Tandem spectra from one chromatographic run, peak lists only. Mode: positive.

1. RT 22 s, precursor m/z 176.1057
MZ,Abund
82.0531,44
83.0614,12
87.0452,12
88.0230,31
93.0457,15
94.0537,20
95.0615,10
108.0699,25
116.0717,5
134.0715,55
135.0794,100
136.0830,6
149.0240,7
149.0727,5
150.0569,38
153.0911,6
161.0834,8
176.1057,97

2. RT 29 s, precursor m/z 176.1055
MZ,Abund
82.0539,26
83.0617,11
87.0452,9
88.0230,39
93.0461,10
94.0537,12
95.0619,22
108.0630,8
108.0698,34
134.0712,57
135.0793,100
136.0839,10
150.0572,27
153.0906,6
161.0832,5
176.1058,79

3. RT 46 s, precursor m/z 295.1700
MZ,Abund
81.1168,3
83.0616,4
86.0979,100
87.1009,5
107.0507,4
116.9672,6
120.0824,6
134.0622,4
136.0758,64
137.0806,7
205.0052,6
216.8947,15
225.0468,3
234.9030,12
244.8856,25
272.8842,19

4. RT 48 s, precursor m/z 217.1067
MZ,Abund
83.0498,15
87.0455,17
101.0613,12
111.0456,40
127.0767,5
129.0561,14
155.0703,92
156.0748,6
157.0258,26
158.0317,9
158.0833,15
172.9431,7
172.9547,14
173.0808,53
190.9560,21
194.9434,56
199.0990,9
217.1059,100

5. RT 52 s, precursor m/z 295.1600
MZ,Abund
81.0714,5
84.0455,7
86.0969,100
87.0453,9
90.9777,7
91.0555,6
107.0503,8
124.9722,6
134.0614,6
136.0775,71
162.0926,9
216.8934,10
234.9040,12
244.8900,45
248.9278,6
272.8857,25

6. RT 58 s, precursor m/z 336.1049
MZ,Abund
84.8914,5
97.9979,5
130.0667,32
146.0610,6
172.9492,5
336.1052,100

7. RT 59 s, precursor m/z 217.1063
MZ,Abund
83.0506,14
87.0454,10
101.0612,11
111.0443,42
129.0564,19
155.0703,88
156.0758,7
157.0260,37
158.0313,8
158.0833,10
172.9440,9
172.9551,13
173.0808,52
190.9557,13
194.9434,63
195.9454,8
212.9563,4
217.1060,100

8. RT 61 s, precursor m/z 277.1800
MZ,Abund
87.0446,57
88.0486,2
128.0718,2
149.0232,9
155.0717,2
158.0833,6
172.0967,100
173.0858,2
173.1027,12
213.9261,6
253.8845,4

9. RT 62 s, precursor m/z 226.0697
MZ,Abund
86.0612,5
90.9780,14
113.9648,4
131.9757,2
158.0811,100
159.0866,10
163.0420,3
163.9425,12
165.0431,3
180.0658,6
181.9532,9
184.9723,9
186.9583,3
194.0466,5
203.9414,9
208.0638,13
208.9456,3
226.0717,3

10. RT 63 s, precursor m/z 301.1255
MZ,Abund
86.0970,100
101.0610,13
116.0720,4
131.0748,3
131.0834,16
147.0935,2
173.0949,12
185.1648,27
189.1258,16
199.1835,31
204.1446,3
213.1624,5
227.1793,11
301.1254,92

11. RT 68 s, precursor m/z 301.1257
MZ,Abund
86.0970,100
89.0613,3
89.0817,3
101.0611,5
116.0721,16
131.0831,18
173.0938,6
185.1677,28
189.1250,7
199.1808,29
213.1623,5
227.1780,7
251.8644,4
251.8880,4
301.1256,99

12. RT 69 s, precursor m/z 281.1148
MZ,Abund
77.9191,4
84.9607,4
102.0562,10
107.0711,5
120.0824,8
124.9944,5
136.0636,27
162.0421,9
180.0656,100
181.0716,6
219.0784,16
235.0747,7
281.1179,50

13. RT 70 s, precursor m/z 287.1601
MZ,Abund
84.9609,6
86.0978,22
90.9488,8
90.9781,33
95.0502,11
113.0612,35
113.9645,13
115.0869,100
116.0718,10
143.1193,8
157.0994,27
158.0833,27
175.1079,40
208.8852,23
226.8972,24
237.9108,12
282.8868,8
287.1609,7

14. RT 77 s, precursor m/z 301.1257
MZ,Abund
86.0969,39
96.0069,4
131.0833,25
173.0940,7
189.1254,7
199.1820,6
227.1775,6
272.8293,4
301.1258,100

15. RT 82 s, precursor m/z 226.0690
MZ,Abund
86.0614,9
90.9772,19
113.9646,5
114.0563,2
128.9520,3
146.9622,3
158.0811,100
159.0864,7
163.9427,8
180.0668,3
181.9533,7
186.9586,2
203.9404,3
208.0639,7

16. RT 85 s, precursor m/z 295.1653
MZ,Abund
82.0340,4
84.0477,3
86.0969,58
136.0775,100
182.0831,5
232.9288,5
234.9034,7
244.8854,35
272.8819,5
295.1687,6

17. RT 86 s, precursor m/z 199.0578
MZ,Abund
88.9699,18
100.0773,17
107.9521,11
114.9731,13
125.0042,15
125.9628,15
128.9508,100
130.0877,12
135.9454,34
146.9613,91
153.9581,33
155.9770,15
158.9612,37
176.0150,6
176.9746,18
177.9571,21
194.9463,23
199.0608,21

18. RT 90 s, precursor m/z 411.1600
MZ,Abund
79.8931,3
93.1044,3
157.0333,3
182.9016,3
295.1678,3
411.1624,100

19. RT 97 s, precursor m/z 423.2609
MZ,Abund
86.0977,22
90.9781,5
98.0609,7
116.0719,6
126.0563,11
183.1520,53
211.1440,43
213.1266,100
214.1295,10
310.1822,35
382.9499,7
391.7366,6
423.2664,11

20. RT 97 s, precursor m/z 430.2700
MZ,Abund
86.0969,100
105.0209,3
115.0513,11
116.0718,7
147.0786,5
185.0577,4
199.1835,46
200.1863,7
202.0825,34
204.1015,16
227.1753,26
229.1572,4
317.1890,3

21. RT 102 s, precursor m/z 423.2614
MZ,Abund
86.0977,23
98.0612,10
126.0558,6
129.9128,6
146.8494,6
183.1521,35
211.1475,29
213.1231,100
214.1289,9
308.1995,5
310.1769,42
311.1832,8
317.2426,6
423.2655,21

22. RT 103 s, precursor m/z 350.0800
MZ,Abund
86.0976,4
90.9775,4
173.1305,3
181.2215,3
185.0438,4
188.0340,12
350.0845,100

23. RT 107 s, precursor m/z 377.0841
MZ,Abund
80.9186,3
85.0294,4
86.0974,11
127.0401,4
129.0556,8
166.0362,4
177.0975,3
185.0235,5
185.0451,3
215.0559,14
305.7974,3
355.1981,4
377.0838,100

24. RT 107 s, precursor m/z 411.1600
MZ,Abund
86.0972,4
87.0452,5
110.0725,3
136.0639,2
142.1868,3
188.0930,4
217.9329,3
233.1170,3
276.0726,3
301.1441,3
333.1668,3
357.1406,3
372.0250,3
411.1625,100

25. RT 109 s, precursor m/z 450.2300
MZ,Abund
81.0347,5
83.0506,5
111.0451,9
133.9867,6
155.0723,100
156.0747,13
173.0829,21
217.1107,21
238.9624,5
389.1852,7
433.2068,100
434.2192,28

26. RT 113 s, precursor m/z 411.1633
MZ,Abund
86.0977,4
87.0452,3
111.9694,2
188.0933,2
203.0552,9
242.9850,3
248.0571,3
266.1223,2
301.1443,3
411.1653,100

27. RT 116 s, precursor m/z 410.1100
MZ,Abund
86.0978,23
95.9065,6
203.0558,8
248.0528,40
410.1050,100

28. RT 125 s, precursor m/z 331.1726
MZ,Abund
86.0970,14
87.0453,4
100.1135,2
109.1112,1
146.1189,1
160.0397,1
171.1514,2
172.0985,2
173.1309,13
185.1677,8
201.1253,2
203.0554,7
213.1619,2
214.1670,1
268.0154,1
294.8990,1
308.9033,2
331.1725,100

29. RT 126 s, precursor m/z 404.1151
MZ,Abund
87.0454,4
91.0548,27
123.0452,4
136.0411,3
137.0491,11
153.0569,10
168.0674,3
179.0601,3
181.0368,19
193.0859,26
194.0922,3
196.0604,67
197.0672,10
208.0641,12
211.0981,3
224.0553,100
225.0594,16
389.1861,4

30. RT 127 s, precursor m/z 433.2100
MZ,Abund
83.0497,7
85.0296,3
101.0613,3
111.0457,16
113.0613,3
127.0769,5
129.0563,5
137.0604,2
155.0703,100
156.0760,10
168.0316,3
173.0808,23
193.0887,3
217.1069,17
237.1112,5
389.1884,9
433.2057,33

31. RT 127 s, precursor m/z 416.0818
MZ,Abund
81.0347,14
85.0291,73
87.0089,12
97.0297,24
105.0198,26
106.0298,8
109.0299,64
124.0403,10
127.0408,100
145.0506,12
150.0563,22
155.0717,10
159.0307,14
168.0291,71
194.0830,10
231.0530,8
265.7828,7
268.0857,25

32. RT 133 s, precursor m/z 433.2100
MZ,Abund
83.0506,7
89.0605,5
101.0611,3
111.0443,15
127.0771,4
129.0564,5
133.0878,3
155.0702,100
156.0760,12
173.0808,20
181.0389,2
196.0635,19
217.1069,15
224.0586,3
389.1806,10
433.2070,36

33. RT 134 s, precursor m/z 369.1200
MZ,Abund
91.0557,7
97.0294,2
117.0347,4
145.0285,26
146.0338,2
177.0546,100
178.0579,15

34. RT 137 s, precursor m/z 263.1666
MZ,Abund
84.9610,9
86.0615,8
87.0454,13
91.0556,3
102.9714,2
111.0453,2
112.1352,2
119.0504,7
120.0583,8
155.0718,4
158.0812,100
159.0861,4
172.0994,21
173.0828,7
196.0644,3
205.0513,4

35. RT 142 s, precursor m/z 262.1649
MZ,Abund
84.9613,35
86.0614,4
87.0457,17
102.9719,9
107.0517,2
111.0454,4
112.1135,3
120.9824,4
155.0728,17
156.0760,3
158.0837,100
159.0862,4
172.0995,23
173.0835,9
202.1104,2
217.1090,3
218.1055,3

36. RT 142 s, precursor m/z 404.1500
MZ,Abund
86.0979,3
91.0547,22
122.0615,2
123.0456,4
137.0615,3
138.0566,4
141.0203,3
166.0499,100
167.0539,5
193.0860,28
194.0449,21
194.0921,4
195.0540,2
211.0967,8
226.0746,5

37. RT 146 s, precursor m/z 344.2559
MZ,Abund
84.9606,2
86.0970,100
87.0452,4
87.1008,4
132.1031,3
142.1242,5
155.0722,3
172.0977,2
185.1677,55
186.1693,3
187.1439,24
199.1838,14
200.1863,3
213.1631,27
215.1426,14
231.1725,3
233.1530,3
245.1889,3

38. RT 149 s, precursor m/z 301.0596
MZ,Abund
84.9565,2
84.9611,8
86.0979,12
87.0454,2
141.0233,2
143.1197,9
145.0185,2
147.0438,11
159.0350,10
163.0297,6
171.1143,2
185.0150,6
203.0223,12
229.0417,9
247.0532,9
255.0566,2
273.0689,9
301.0592,100

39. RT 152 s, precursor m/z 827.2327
MZ,Abund
96.0197,17
97.0272,6
113.0225,14
125.0216,8
128.0460,12
141.0533,11
157.0492,18
158.0554,9
169.0492,18
185.0422,40
186.0522,13
230.0456,14
231.0481,22
246.0371,23
379.0870,30
409.0977,100
410.1012,34
440.1158,27

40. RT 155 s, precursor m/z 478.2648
MZ,Abund
86.0975,3
93.0349,11
106.0426,3
121.0662,10
125.0605,3
149.0618,34
151.0768,2
153.0931,14
155.0716,4
163.0402,3
177.0572,35
181.0860,22
209.0807,100
315.2146,2
450.9864,2

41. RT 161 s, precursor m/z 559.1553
MZ,Abund
85.0296,3
86.0978,8
109.0301,9
116.0720,2
127.0403,4
140.9255,2
162.0549,100
163.0609,11
190.0501,32
207.1155,8
208.0638,24
213.1233,36
214.1302,3
219.9734,2
226.2798,2
262.0750,2
270.7053,2
291.1306,13

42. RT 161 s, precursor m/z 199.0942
MZ,Abund
88.9698,13
100.0761,23
106.9934,14
114.9730,13
125.0027,23
125.9613,17
128.9508,100
131.9756,9
135.9453,36
146.9613,89
153.0930,12
153.9559,33
155.9760,9
158.0051,14
158.9635,31
176.9746,13
177.9586,10
199.0941,40

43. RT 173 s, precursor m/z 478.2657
MZ,Abund
86.0979,12
87.0451,19
107.0508,14
120.0820,13
155.0725,13
272.0962,100
300.0906,43
433.2091,33

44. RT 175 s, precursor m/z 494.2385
MZ,Abund
93.0346,6
93.0711,2
106.0426,8
121.0665,11
125.0611,4
149.0618,33
153.0926,9
177.0545,29
178.0610,3
181.0858,27
182.0914,4
184.1722,9
209.0810,100
210.0875,12
315.2375,10

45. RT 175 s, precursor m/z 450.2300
MZ,Abund
85.0291,4
87.0452,6
118.0905,4
123.1183,5
155.0724,99
156.0756,7
165.1283,5
173.0832,24
187.0995,4
203.0545,8
217.1104,18
243.1429,4
263.9843,4
335.8442,5
389.1840,14
390.1899,5
433.2071,100
434.2180,26

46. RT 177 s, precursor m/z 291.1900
MZ,Abund
81.0711,5
87.0455,65
95.0869,4
101.0602,37
110.0728,10
120.0823,7
123.1180,5
137.0984,3
145.0514,2
151.1136,4
156.0791,11
172.0967,100
173.1009,14
186.1153,77
187.1185,11
202.1092,4
204.1044,3
269.0576,3

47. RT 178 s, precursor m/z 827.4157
MZ,Abund
181.1341,2
203.1155,14
249.1246,4
269.1497,7
291.1012,5
291.1313,100
292.1344,15
559.2727,21
560.2780,7
827.4160,26

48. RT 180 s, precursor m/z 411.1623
MZ,Abund
86.0974,3
105.0200,2
106.0227,3
110.0727,4
115.0879,3
120.0826,2
188.0944,3
269.1539,3
411.1618,100

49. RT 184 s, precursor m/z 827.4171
MZ,Abund
162.0563,3
177.0575,10
203.1195,12
269.1535,4
291.1021,6
291.1312,100
292.1340,17
544.2538,3
559.2742,22
560.2865,9
649.6110,2
827.4183,28

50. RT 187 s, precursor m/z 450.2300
MZ,Abund
85.0294,5
86.0971,4
97.0295,5
105.0194,5
111.0456,15
120.0818,4
127.0405,16
141.1289,15
155.0702,100
156.0756,5
169.1223,28
173.0834,17
217.1097,16
389.1851,6
422.2514,10
433.2068,74
434.2106,18
450.2361,30

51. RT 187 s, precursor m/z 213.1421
MZ,Abund
83.0503,2
84.9608,3
87.0452,2
88.0770,6
95.0865,2
107.0504,2
111.0456,3
129.0479,21
131.0285,7
145.0429,31
147.0235,2
149.9424,4
155.0716,2
167.1084,2
179.1024,6
195.1311,20
197.1136,7
213.1417,100

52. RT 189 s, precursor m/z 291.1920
MZ,Abund
79.0556,3
81.0712,5
84.0459,11
86.0611,4
86.0978,12
87.0445,74
91.0558,3
93.0709,3
101.0612,42
110.0728,10
123.1183,4
151.1139,5
156.0788,15
172.0968,100
173.1023,14
186.1124,73
187.1177,11
229.1242,3

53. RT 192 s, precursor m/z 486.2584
MZ,Abund
89.1087,2
110.0728,5
145.0284,16
146.0335,3
163.0413,3
177.0333,3
177.0546,100
178.0578,13
248.1324,5
265.1545,42
266.1584,8
441.2016,12
442.2130,4

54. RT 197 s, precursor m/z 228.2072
MZ,Abund
83.0866,19
85.0773,24
86.0605,100
90.9488,14
105.0715,16
128.9516,25
135.0454,51
135.9466,14
146.9622,17
147.1189,19
156.1399,26
163.9399,95
170.1299,22
181.9506,97
188.1413,19
211.1294,15
212.1415,18

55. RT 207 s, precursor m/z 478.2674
MZ,Abund
93.0720,2
109.0300,2
187.1521,3
213.1300,3
249.7402,2
433.2096,4
444.0712,2
450.2829,7
476.0078,2
478.2689,100

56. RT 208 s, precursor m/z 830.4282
MZ,Abund
147.0441,100
162.0567,9
187.1499,6
204.1022,71
213.1274,88
214.1338,9
215.1443,5
231.1411,7
275.1765,6
292.2062,24
293.2059,5
357.1749,9
438.2487,19
483.7463,5
666.3839,6
812.4087,55
813.4138,36
814.4270,6

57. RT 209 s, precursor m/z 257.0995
MZ,Abund
81.0708,4
84.9611,4
87.0451,7
98.9771,5
103.0766,4
109.0960,4
109.1026,20
111.0452,6
145.1235,4
148.1659,4
155.0725,16
158.9985,6
167.1094,4
174.1050,4
192.1182,4
209.7651,4
221.1570,4
257.0991,100

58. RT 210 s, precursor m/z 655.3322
MZ,Abund
85.0295,12
97.0295,7
97.0653,39
109.0662,31
141.0195,11
145.0506,16
149.1335,16
172.7850,7
177.1294,5
199.1517,7
203.1822,6
281.2302,25
299.2366,100
300.2145,6
300.2450,32
317.2467,94
318.2545,8
418.4660,6

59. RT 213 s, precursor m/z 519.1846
MZ,Abund
86.0979,16
110.0727,6
245.0661,15
287.0406,15
289.0583,38
299.0620,4
475.2018,15
519.1831,100

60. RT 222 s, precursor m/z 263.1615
MZ,Abund
86.0608,3
87.0456,17
93.0710,3
131.0865,2
158.0812,100
159.0865,7
172.0992,21
173.0834,3
199.1505,2
218.1048,3
245.1564,2

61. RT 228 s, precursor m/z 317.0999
MZ,Abund
86.9045,3
95.0867,3
121.0285,100
122.0331,8
151.9825,3
155.0716,4
160.9403,3
172.0987,4
179.0709,4
181.0494,88
182.0551,11
299.0952,11
317.1013,21

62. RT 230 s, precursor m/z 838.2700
MZ,Abund
109.0287,15
127.0407,7
145.0302,13
177.0545,100
178.0608,10
303.0859,19
515.1643,2

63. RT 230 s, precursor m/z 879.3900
MZ,Abund
115.0879,5
145.0291,16
177.0575,100
178.0606,11
265.1595,11
291.1396,14
308.0716,7
325.1135,17
326.1136,3
351.0868,27
352.0962,3
422.1678,9
423.1676,3
439.1862,19
440.1964,5
589.2645,4
703.3349,24
704.3515,12

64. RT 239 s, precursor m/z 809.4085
MZ,Abund
102.0928,18
120.0446,100
122.0602,93
127.1133,9
167.0838,24
185.1286,23
195.1129,28
210.1488,44
213.1232,14
221.0923,11
239.1065,12
251.1389,19
252.0655,45
253.0689,10
293.1862,34
404.2546,18
482.1911,11
565.2283,20

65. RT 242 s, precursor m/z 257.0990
MZ,Abund
78.0555,2
81.0708,3
87.0452,5
93.0713,3
109.1022,5
121.1023,3
123.1182,4
129.9283,3
155.0715,5
212.0399,4
213.1289,4
221.1562,6
257.0991,100

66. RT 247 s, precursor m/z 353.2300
MZ,Abund
87.0454,4
91.0553,4
101.0609,4
258.8970,4
308.9052,22
353.2293,100

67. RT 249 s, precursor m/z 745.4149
MZ,Abund
86.0971,36
120.0445,100
121.0495,8
127.1128,9
167.0815,51
169.1335,51
197.1283,34
203.0832,9
210.1524,20
221.0954,42
239.1057,9
293.1855,89
294.1924,9
298.1811,22
322.1447,8
406.2759,19
518.2717,20
519.2718,7

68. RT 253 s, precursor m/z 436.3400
MZ,Abund
81.9860,4
147.1657,5
149.0231,100
150.0282,12
167.0353,12
208.1747,5

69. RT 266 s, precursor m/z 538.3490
MZ,Abund
86.0979,17
89.8779,3
104.1085,87
125.0011,5
184.0731,100
185.0788,6
478.6511,3
520.3446,11
538.3488,27

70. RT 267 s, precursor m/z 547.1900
MZ,Abund
89.0612,9
107.0503,3
119.0507,8
133.0873,6
147.0440,100
148.0473,13
167.0726,8
229.0879,3
231.1038,6
291.1053,3
319.0999,2
323.1316,3
337.1093,3
351.1281,9
353.1067,3
368.1320,6
383.1487,37
384.1596,8

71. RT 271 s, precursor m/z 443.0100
MZ,Abund
178.0281,1
237.9225,1
242.9767,3
243.9843,1
255.9388,1
317.0482,1
425.0007,1
443.0072,100

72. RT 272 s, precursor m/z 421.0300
MZ,Abund
140.0260,5
142.0233,1
156.0209,3
221.9983,2
229.0759,2
230.0860,2
237.0463,1
253.0527,4
255.0495,1
257.0706,2
258.0782,4
265.0535,4
277.0524,2
281.0358,2
293.0473,3
301.2153,1
403.0230,3
421.0253,100

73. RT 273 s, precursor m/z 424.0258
MZ,Abund
142.0234,8
158.0202,4
223.9970,2
229.0787,2
230.0866,4
255.0495,9
256.0554,3
257.0734,3
258.0782,7
259.0854,2
267.0501,7
279.0529,2
283.0372,3
295.0449,6
295.1323,5
296.0535,3
405.0197,4
424.0255,100

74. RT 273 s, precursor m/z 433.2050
MZ,Abund
83.0506,6
105.0715,7
111.0458,13
127.0773,5
129.0566,6
155.0526,3
155.0726,100
156.0740,10
173.0835,22
217.1108,16
389.1887,9
433.2063,35

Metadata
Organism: Zea mays
Instrument: Q-Exactive
Method: Q-Exactive LC-MS/MS
Project: 3D-Maize I
